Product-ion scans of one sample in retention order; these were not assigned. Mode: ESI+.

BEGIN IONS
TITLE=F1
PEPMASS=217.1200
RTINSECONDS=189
83.0497 9
89.0606 4
101.0603 9
111.0447 52
127.0751 5
155.0710 100
156.0746 10
173.0815 66
174.0848 7
199.0965 7
END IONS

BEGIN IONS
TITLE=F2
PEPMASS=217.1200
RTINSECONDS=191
83.0497 11
101.0610 10
111.0451 54
136.9331 7
155.0707 100
156.0744 10
173.0818 71
174.0848 7
177.0923 73
189.0922 13
END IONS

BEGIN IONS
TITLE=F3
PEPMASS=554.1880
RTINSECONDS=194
123.0452 4
153.0189 5
217.0494 5
250.1072 24
262.1071 100
263.1098 15
311.0920 4
339.0877 9
384.1462 26
385.1474 4
END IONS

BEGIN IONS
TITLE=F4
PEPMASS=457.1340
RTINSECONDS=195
123.0450 100
124.0481 9
139.0399 63
140.0430 5
151.0399 15
167.0347 49
168.0377 5
273.0762 13
274.0780 2
291.0874 3
END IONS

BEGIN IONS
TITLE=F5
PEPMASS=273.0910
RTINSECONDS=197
107.0498 10
121.0663 11
123.0453 100
124.0494 8
135.0448 9
139.0393 20
147.0466 8
153.0174 10
163.0393 16
193.9330 9
END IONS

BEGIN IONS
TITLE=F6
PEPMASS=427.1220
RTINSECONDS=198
107.0494 100
108.0531 6
139.0398 74
140.0431 7
149.0601 7
153.0194 32
167.0354 5
257.0807 9
275.0906 25
276.0944 4
END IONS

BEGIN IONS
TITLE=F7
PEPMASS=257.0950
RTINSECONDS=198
107.0488 5
133.1016 3
136.9309 15
219.0994 100
220.1024 11
235.0597 2
END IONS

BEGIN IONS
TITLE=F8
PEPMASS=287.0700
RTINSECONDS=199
111.0083 5
139.0397 100
140.0425 5
151.0372 7
153.0192 6
162.0349 3
163.0401 27
179.0704 7
205.0491 13
271.0580 8
END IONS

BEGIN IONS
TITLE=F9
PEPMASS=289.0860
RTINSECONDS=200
123.0459 9
139.0399 100
140.0428 8
147.0452 6
151.0416 8
153.0170 5
163.0405 18
165.0511 4
179.0730 7
205.0523 16
END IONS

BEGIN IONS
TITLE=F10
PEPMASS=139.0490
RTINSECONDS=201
60.9842 12
65.0416 8
80.9725 9
98.9617 87
98.9854 71
100.9576 30
102.0142 100
110.0716 8
111.0458 27
121.0283 24
END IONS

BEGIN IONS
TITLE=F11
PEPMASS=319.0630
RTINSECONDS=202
139.0387 100
147.0464 67
151.0410 81
161.0615 54
163.0696 61
167.0347 61
173.0242 54
217.0451 45
273.0419 44
291.1015 44
END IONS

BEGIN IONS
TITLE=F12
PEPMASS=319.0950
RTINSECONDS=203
123.0431 12
139.0374 3
147.0447 14
165.0190 3
165.0552 22
167.0348 100
168.0380 11
179.0336 4
197.0459 3
209.0463 4
END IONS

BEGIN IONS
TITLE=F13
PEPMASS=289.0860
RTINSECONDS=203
111.0079 5
139.0393 100
140.0436 11
147.0428 5
151.0397 7
163.0395 20
179.0705 9
205.0501 31
247.0591 9
271.0617 8
END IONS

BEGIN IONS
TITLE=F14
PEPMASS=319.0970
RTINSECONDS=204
123.0447 7
139.0382 9
147.0431 18
151.0401 5
153.0179 5
165.0563 22
167.0346 100
168.0373 8
197.0443 8
279.0557 7
END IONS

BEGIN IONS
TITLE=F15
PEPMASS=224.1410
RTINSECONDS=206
58.0636 6
79.0552 8
93.0709 34
97.9694 19
101.9498 12
121.0655 31
122.0694 4
141.9594 11
165.0555 100
166.0586 12
END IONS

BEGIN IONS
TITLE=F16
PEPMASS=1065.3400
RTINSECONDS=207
145.0506 12
147.0449 34
163.0612 7
291.0868 11
303.0500 14
309.0973 100
310.1007 16
449.1082 45
450.1131 10
455.1544 11
END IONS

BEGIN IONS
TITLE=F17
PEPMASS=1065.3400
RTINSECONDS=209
145.0509 12
147.0445 29
163.0616 6
291.0893 10
303.0487 11
309.0971 100
310.1012 16
449.1084 38
450.1112 9
455.1520 8
END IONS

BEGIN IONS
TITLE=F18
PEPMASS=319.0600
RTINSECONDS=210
139.0403 92
153.0145 30
177.0552 78
195.9522 32
233.0142 100
238.0276 27
261.0153 29
273.0365 27
275.1159 33
291.0981 27
END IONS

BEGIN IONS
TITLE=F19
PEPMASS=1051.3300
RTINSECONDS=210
145.0502 9
147.0449 37
279.0859 8
291.0864 7
303.0496 40
304.0528 7
309.0971 100
310.1002 19
441.1399 16
455.1532 6
END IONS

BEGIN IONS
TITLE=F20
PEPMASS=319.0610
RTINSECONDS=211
142.9661 39
167.0347 41
177.0556 100
197.0202 31
219.0599 31
225.0973 31
257.0448 84
283.1317 60
291.0485 32
305.2518 57
END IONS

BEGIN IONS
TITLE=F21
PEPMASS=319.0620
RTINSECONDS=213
139.0350 44
139.0448 59
151.0405 67
153.0168 60
163.0718 69
200.9794 50
203.0584 54
266.0802 51
283.1327 100
291.0503 43
END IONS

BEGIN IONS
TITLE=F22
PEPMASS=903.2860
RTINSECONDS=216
85.0292 8
129.0551 13
147.0450 65
291.0857 16
303.0500 20
309.0972 100
310.0999 17
449.1078 41
450.1108 11
455.1548 15
END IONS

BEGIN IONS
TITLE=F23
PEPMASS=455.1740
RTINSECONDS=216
71.0491 14
85.0294 22
129.0573 15
139.0397 100
147.0447 88
148.0486 13
153.0170 14
293.1657 16
373.0040 11
455.1715 13
END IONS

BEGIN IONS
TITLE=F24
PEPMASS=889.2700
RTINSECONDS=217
129.0556 8
147.0448 65
148.0486 7
279.0859 8
291.0867 11
303.0504 54
304.0542 9
309.0971 100
310.0999 17
441.1404 10
END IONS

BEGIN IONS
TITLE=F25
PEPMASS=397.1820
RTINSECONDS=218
137.0607 65
151.0779 16
213.0931 13
243.1024 20
273.1117 100
274.1182 17
351.1310 25
354.1453 44
379.1533 29
383.1494 22
END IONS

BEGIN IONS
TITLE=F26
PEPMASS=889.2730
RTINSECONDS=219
85.0285 8
129.0558 11
147.0448 50
147.0672 9
279.0894 9
291.0872 14
303.0503 41
304.0540 9
309.0970 100
310.1011 23
END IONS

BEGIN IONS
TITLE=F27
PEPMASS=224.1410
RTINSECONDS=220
79.0547 8
93.0702 34
94.0751 5
97.9700 12
101.9499 11
119.0500 6
121.0661 28
141.9607 8
165.0550 100
166.0592 12
END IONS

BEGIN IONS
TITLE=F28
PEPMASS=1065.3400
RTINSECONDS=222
85.0271 10
145.0519 11
147.0443 58
163.0619 11
291.0873 13
303.0497 22
309.0974 100
310.1019 19
449.1067 67
450.1103 17
END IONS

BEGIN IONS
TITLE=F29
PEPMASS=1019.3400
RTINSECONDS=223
129.0552 9
147.0451 100
148.0480 10
279.0884 11
287.0550 20
291.0874 11
309.0982 91
310.1019 17
433.1128 93
434.1165 21
END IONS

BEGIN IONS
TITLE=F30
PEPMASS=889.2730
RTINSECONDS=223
129.0555 9
147.0448 100
148.0482 10
261.0748 8
279.0863 12
291.0870 11
303.0508 97
304.0530 18
309.0977 74
310.0996 16
END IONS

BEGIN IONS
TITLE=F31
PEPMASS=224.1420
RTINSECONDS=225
79.0546 7
93.0714 28
94.0727 5
97.9689 11
101.9507 9
119.0484 4
121.0654 26
141.9582 4
165.0552 100
166.0591 13
END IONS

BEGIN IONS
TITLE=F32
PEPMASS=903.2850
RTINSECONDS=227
85.0287 11
129.0553 15
147.0451 100
291.0871 18
303.0503 30
309.0976 84
310.1004 15
449.1084 67
450.1122 19
455.1547 10
END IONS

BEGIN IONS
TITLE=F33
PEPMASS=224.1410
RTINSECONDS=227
79.0545 8
91.0533 4
93.0695 29
97.9699 7
101.9502 8
119.0490 4
121.0655 32
141.9607 5
165.0552 100
166.0596 10
END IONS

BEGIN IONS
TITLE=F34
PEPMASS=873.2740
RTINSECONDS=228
129.0548 9
147.0448 80
148.0488 7
279.0882 10
287.0551 64
288.0589 11
291.0854 13
309.0971 100
310.1010 17
441.1405 10
END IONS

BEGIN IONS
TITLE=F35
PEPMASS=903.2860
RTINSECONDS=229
85.0295 12
129.0554 13
147.0452 100
148.0471 9
291.0865 15
303.0505 36
309.0975 77
310.1003 14
449.1082 76
450.1096 15
END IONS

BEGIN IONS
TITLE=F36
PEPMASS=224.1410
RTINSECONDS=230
79.0546 4
93.0705 31
97.9682 11
101.9513 9
119.0501 5
121.0645 29
141.9352 4
141.9595 5
165.0550 100
166.0575 8
END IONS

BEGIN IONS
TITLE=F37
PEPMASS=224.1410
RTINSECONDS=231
79.0543 11
93.0699 30
97.9695 9
101.9499 13
119.0512 5
121.0656 37
137.9629 4
141.9586 5
165.0558 100
166.0580 9
END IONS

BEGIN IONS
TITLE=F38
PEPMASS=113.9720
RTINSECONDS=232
58.0698 17
59.0727 78
72.9372 71
74.0583 24
75.0218 21
77.0302 19
77.0388 100
87.0222 27
91.0043 17
END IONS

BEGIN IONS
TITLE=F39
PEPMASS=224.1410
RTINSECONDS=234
58.0651 4
79.0541 5
93.0708 27
97.9687 10
101.9506 16
119.0495 4
121.0654 27
141.9603 6
165.0554 100
166.0578 11
END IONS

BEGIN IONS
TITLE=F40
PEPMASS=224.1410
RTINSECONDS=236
58.0648 5
79.0534 7
93.0704 25
97.9705 7
101.9501 11
119.0479 5
121.0661 26
122.0690 5
165.0551 100
166.0596 10
END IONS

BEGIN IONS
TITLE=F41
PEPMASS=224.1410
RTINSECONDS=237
58.0654 6
79.0546 6
93.0702 36
97.9689 12
101.9503 9
121.0658 29
122.0668 6
141.9601 6
165.0551 100
166.0582 16
END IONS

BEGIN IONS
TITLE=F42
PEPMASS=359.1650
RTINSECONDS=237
139.0409 9
181.0854 9
207.0978 12
253.0848 12
299.1346 19
309.1130 11
313.1052 9
327.1223 100
328.1286 19
341.1385 11
END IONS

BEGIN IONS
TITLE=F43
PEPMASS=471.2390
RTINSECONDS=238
319.0790 3
333.0797 100
334.0811 13
335.0938 48
336.0923 5
END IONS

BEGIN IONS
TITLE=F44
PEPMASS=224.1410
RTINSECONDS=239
60.0798 5
79.0545 7
93.0698 30
97.9684 8
101.9498 12
119.0496 8
121.0645 32
141.9586 5
165.0550 100
166.0574 11
END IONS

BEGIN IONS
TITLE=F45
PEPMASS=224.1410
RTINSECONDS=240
79.0539 5
91.0539 4
93.0702 34
97.9687 6
101.9498 17
119.0500 5
121.0656 26
141.9364 5
165.0553 100
166.0589 10
END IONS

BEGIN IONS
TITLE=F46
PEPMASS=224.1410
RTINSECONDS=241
79.0547 10
91.0554 6
93.0705 33
97.9691 6
101.9496 13
121.0652 28
141.9574 6
165.0555 100
166.0532 8
166.0641 6
END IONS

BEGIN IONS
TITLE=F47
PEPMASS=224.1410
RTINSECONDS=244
79.0545 6
93.0712 32
97.9689 17
101.9508 20
119.0500 5
121.0658 22
122.0662 3
141.9584 4
165.0553 100
166.0590 8
END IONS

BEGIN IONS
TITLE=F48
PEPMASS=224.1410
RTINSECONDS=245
79.0560 8
93.0708 30
97.9696 11
101.9512 16
119.0494 5
121.0641 29
141.9586 6
165.0553 100
166.0597 10
182.9593 5
END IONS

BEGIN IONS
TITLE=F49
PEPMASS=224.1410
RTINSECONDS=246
58.0649 5
79.0555 5
91.0555 3
93.0711 30
97.9689 12
101.9492 16
119.0509 4
121.0652 31
165.0554 100
166.0590 8
END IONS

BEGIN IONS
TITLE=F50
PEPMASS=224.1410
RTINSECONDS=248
60.0814 4
79.0561 10
93.0695 29
97.9690 16
101.9511 16
119.0501 4
121.0652 29
141.9599 8
165.0556 100
166.0589 8
END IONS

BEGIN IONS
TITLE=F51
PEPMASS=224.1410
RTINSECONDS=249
58.0645 4
79.0545 6
93.0703 30
97.9698 12
101.9496 16
119.0489 6
121.0655 24
141.9586 6
165.0553 100
166.0592 9
END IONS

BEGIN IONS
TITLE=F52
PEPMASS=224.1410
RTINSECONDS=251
79.0540 8
93.0713 29
97.9689 15
101.9508 17
119.0490 6
121.0657 30
141.9599 4
165.0555 100
166.0580 8
182.9601 5
END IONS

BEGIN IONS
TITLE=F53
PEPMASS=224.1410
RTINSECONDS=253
79.0542 6
91.0541 4
93.0701 31
97.9688 10
101.9493 18
119.0492 6
121.0654 25
165.0558 100
166.0590 10
182.9614 4
END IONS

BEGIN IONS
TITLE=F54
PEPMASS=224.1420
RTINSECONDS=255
79.0548 6
93.0703 34
95.0850 5
97.9692 9
101.9496 17
119.0506 5
121.0659 29
141.9582 4
165.0552 100
166.0592 11
END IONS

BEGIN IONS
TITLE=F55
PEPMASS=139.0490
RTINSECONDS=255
79.0195 6
80.9748 11
97.0391 5
98.9617 100
98.9846 84
99.9654 7
100.9579 29
102.0144 54
115.0560 6
120.0417 6
END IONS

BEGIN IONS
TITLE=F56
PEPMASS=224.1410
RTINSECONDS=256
58.0653 4
79.0535 6
93.0697 37
97.9690 15
101.9502 18
121.0651 27
138.9733 4
141.9589 7
165.0543 100
166.0594 11
END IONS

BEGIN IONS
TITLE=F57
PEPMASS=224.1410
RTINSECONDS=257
60.0802 4
79.0549 8
91.0545 4
93.0705 33
97.9693 7
101.9500 15
121.0653 25
141.9586 3
165.0556 100
166.0578 8
END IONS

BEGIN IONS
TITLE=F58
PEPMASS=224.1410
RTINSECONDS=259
58.0664 5
79.0536 14
93.0699 35
97.9686 9
101.9504 20
119.0480 5
121.0647 30
141.9589 11
165.0541 100
166.0586 10
END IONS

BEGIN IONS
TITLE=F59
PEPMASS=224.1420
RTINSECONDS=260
58.0671 4
79.0561 5
91.0547 4
93.0704 38
97.9691 9
101.9500 20
121.0654 27
165.0551 100
166.0579 8
167.0724 11
END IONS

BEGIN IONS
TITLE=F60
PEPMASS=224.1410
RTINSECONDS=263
58.0654 3
79.0557 8
93.0702 27
97.9705 6
101.9500 14
121.0652 33
138.9688 5
141.9581 5
165.0559 100
166.0600 12
END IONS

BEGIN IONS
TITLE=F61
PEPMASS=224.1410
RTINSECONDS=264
79.0542 13
93.0705 28
97.9692 6
101.9500 16
119.0502 6
121.0651 27
141.9574 3
165.0556 100
166.0573 12
167.0688 4
END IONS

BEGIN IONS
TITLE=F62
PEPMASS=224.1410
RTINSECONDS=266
79.0543 13
91.0541 4
93.0702 37
94.0757 4
97.9686 7
101.9506 16
121.0645 31
141.9583 4
165.0554 100
166.0577 16
END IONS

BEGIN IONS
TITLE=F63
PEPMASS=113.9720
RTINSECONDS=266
58.0582 37
58.0645 100
59.0748 13
71.9495 14
72.9373 75
74.9352 10
77.0412 60
84.9743 15
91.0018 17
91.0504 13
END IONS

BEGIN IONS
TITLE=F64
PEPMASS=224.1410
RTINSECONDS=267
60.0814 4
79.0545 8
93.0705 34
97.9682 5
101.9503 15
121.0651 35
122.0690 5
141.9562 3
165.0556 100
166.0586 12
END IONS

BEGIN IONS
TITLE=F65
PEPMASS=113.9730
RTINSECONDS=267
59.0728 18
70.0671 17
72.9379 73
74.9873 67
77.0383 100
91.0002 44
91.0614 50
93.0016 54
95.0260 39
103.8675 32
END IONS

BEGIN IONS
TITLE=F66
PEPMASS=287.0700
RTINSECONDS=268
123.0491 23
127.0412 16
139.0390 100
197.0972 25
206.9378 16
223.1262 26
229.1351 17
245.1058 21
247.0288 21
249.8808 18
END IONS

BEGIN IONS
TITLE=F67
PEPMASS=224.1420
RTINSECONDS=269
58.0648 4
79.0554 10
93.0699 31
97.9702 7
101.9519 14
119.0489 5
121.0666 29
154.0498 3
165.0553 100
166.0565 13
END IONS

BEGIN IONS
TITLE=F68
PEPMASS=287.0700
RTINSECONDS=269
121.1036 14
123.0428 30
139.0407 100
139.0705 15
205.0550 26
215.0633 15
245.1075 16
249.0508 31
259.1292 24
273.1771 19
END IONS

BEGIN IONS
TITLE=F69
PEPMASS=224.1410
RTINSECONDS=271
79.0539 8
91.0529 5
93.0709 44
97.9686 11
101.9505 18
121.0658 40
141.9586 9
165.0551 100
166.0569 5
182.9606 4
END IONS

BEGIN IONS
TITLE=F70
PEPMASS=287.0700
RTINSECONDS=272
106.0218 29
123.0552 28
123.1128 21
139.0381 100
147.0471 22
149.1337 18
165.0584 26
249.0487 31
249.8737 18
273.1873 32
END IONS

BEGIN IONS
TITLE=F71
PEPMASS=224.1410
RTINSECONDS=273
60.0812 4
79.0535 9
93.0709 32
97.9688 10
101.9510 19
119.0479 4
121.0655 25
141.9606 5
165.0560 100
166.0579 11
END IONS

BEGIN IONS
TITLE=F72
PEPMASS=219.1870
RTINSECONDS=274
119.0509 4
119.0844 4
121.1029 4
136.9315 13
178.1239 7
203.1431 100
204.1469 16
END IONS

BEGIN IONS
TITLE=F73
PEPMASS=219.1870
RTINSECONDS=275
92.0502 4
119.0496 20
119.0868 6
121.1011 4
135.0373 4
136.9319 55
163.0388 6
178.1232 20
203.1437 100
204.1439 12
END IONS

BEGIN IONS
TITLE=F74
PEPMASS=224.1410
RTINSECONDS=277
79.0544 7
91.0561 4
93.0701 40
97.9702 9
101.9507 23
121.0653 37
138.9724 4
141.9604 6
165.0556 100
166.0590 13
END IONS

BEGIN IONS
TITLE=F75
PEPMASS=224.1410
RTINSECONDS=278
79.0550 7
93.0700 30
97.9690 7
101.9500 14
119.0489 8
121.0658 26
122.0682 5
141.9621 3
165.0553 100
166.0584 13
END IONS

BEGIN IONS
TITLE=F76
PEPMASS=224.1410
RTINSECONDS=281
83.0853 12
93.0708 37
97.9688 12
101.9504 17
121.0656 27
163.1491 22
165.0547 100
180.1756 49
181.1602 12
208.1709 41
END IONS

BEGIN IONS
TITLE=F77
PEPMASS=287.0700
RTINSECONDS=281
119.0895 27
123.0452 37
139.0293 18
139.0387 100
145.0164 18
163.0704 30
167.0420 18
203.0690 29
249.0329 20
273.1885 37
END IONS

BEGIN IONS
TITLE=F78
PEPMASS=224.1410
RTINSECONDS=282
79.0536 8
93.0706 33
97.9693 6
101.9508 16
121.0660 33
163.0715 7
165.0552 100
166.0594 10
180.1749 9
208.1724 7
END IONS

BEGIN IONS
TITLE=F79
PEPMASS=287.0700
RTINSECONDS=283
123.0494 11
139.0386 42
159.0801 18
163.0734 100
165.0526 11
177.0887 16
210.0851 12
225.1095 10
249.0447 17
282.1131 15
END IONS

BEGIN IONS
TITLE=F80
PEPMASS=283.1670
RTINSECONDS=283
177.0889 100
178.0905 10
207.0993 22
253.1419 3
END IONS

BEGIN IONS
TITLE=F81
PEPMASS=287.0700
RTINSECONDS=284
81.0706 20
123.0421 22
139.0389 100
163.0748 68
165.9103 16
177.0891 24
189.0934 15
207.0671 22
244.1054 20
249.0511 41
END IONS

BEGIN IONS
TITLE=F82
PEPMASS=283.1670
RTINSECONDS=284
163.0720 3
177.0895 100
178.0912 10
207.1000 20
208.1013 2
243.1187 3
END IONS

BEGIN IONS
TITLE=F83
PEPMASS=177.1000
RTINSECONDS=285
69.0445 25
95.9735 14
97.9918 23
98.9627 100
98.9826 18
137.9647 18
139.9884 12
148.0553 8
149.0255 12
161.0681 13
END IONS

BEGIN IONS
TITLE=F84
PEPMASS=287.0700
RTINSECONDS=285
71.0437 15
83.0497 15
95.0878 23
96.0909 14
121.0307 14
139.0383 100
170.9114 15
177.0910 22
231.0690 15
249.0430 41
END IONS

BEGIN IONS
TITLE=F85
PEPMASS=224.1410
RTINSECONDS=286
58.0661 3
79.0536 8
93.0707 32
94.0747 3
97.9696 5
101.9507 15
119.0507 5
121.0649 30
165.0553 100
166.0585 11
END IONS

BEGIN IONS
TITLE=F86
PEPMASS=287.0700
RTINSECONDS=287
93.0704 18
123.0431 57
133.1012 19
135.0831 18
139.0417 74
147.0474 27
165.0548 26
165.9087 29
224.9617 25
249.0500 100
END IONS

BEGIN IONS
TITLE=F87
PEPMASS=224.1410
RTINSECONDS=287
79.0542 11
91.0535 4
93.0700 34
97.9691 9
101.9499 15
119.0475 5
121.0661 30
141.9592 4
165.0553 100
166.0583 10
END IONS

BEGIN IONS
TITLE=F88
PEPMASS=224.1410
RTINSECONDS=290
60.0820 4
79.0537 7
93.0701 34
97.9686 6
101.9507 19
119.0501 4
121.0659 29
141.9612 4
165.0548 100
166.0595 11
END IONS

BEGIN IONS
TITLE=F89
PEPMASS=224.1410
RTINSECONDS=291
79.0548 9
91.0555 4
93.0701 30
97.9693 9
101.9505 20
119.0486 5
121.0644 29
165.0558 100
166.0591 13
182.9620 4
END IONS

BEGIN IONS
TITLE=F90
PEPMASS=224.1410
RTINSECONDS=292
79.0550 8
93.0705 36
94.0728 5
97.9707 6
101.9505 15
119.0469 4
121.0651 32
141.9596 4
165.0558 100
166.0594 11
END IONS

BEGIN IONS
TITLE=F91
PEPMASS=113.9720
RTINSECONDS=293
58.0645 58
59.0712 18
59.0755 43
71.0706 15
72.9401 18
73.9510 13
75.0125 23
75.0986 17
77.0367 100
81.0349 12
END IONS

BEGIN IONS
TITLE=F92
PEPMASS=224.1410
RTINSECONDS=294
58.0649 5
79.0544 9
91.0559 4
93.0700 36
97.9703 4
101.9507 15
119.0490 6
121.0651 32
165.0552 100
166.0605 11
END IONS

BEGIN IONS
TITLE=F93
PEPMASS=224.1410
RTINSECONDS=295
79.0541 11
93.0697 36
97.9702 8
101.9505 18
119.0497 3
121.0657 39
141.9556 4
142.9726 4
165.0549 100
166.0601 12
END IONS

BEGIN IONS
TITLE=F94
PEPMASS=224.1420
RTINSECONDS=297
58.0644 5
79.0545 8
93.0702 31
97.9705 6
101.9510 20
121.0647 28
122.0696 5
137.9668 5
165.0556 100
166.0587 7
END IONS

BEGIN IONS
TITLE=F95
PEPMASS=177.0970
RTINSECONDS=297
69.0436 13
96.9417 10
97.9908 25
98.9615 100
98.9856 27
118.0869 11
137.9612 18
137.9700 12
139.9870 14
149.0273 10
END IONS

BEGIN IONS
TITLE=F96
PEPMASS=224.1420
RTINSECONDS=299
79.0552 7
91.0535 4
93.0708 32
97.9697 6
101.9508 15
121.0655 27
122.0699 4
142.9775 4
165.0554 100
166.0586 7
END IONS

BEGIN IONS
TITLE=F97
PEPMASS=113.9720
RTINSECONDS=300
58.0649 33
58.0718 21
59.0741 32
69.0732 12
72.9373 41
74.0235 10
77.0396 100
89.0407 34
96.0827 17
END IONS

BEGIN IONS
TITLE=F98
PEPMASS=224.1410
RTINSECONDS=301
79.0545 7
93.0697 32
94.0738 3
97.9697 6
101.9496 13
119.0502 5
121.0651 26
142.9757 3
165.0553 100
166.0580 9
END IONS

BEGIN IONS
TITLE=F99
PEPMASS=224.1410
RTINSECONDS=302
79.0540 5
93.0701 23
97.9687 4
101.9500 21
121.0660 31
137.9665 3
138.9748 4
142.9763 4
165.0551 100
166.0576 11
END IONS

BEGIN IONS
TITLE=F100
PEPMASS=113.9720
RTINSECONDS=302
58.0655 100
59.0740 65
71.9381 25
74.0960 30
91.0008 75
94.0452 22
96.0811 51
102.0557 28
END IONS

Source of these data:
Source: Camellia sinensis
Sample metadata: material: green tea
Title: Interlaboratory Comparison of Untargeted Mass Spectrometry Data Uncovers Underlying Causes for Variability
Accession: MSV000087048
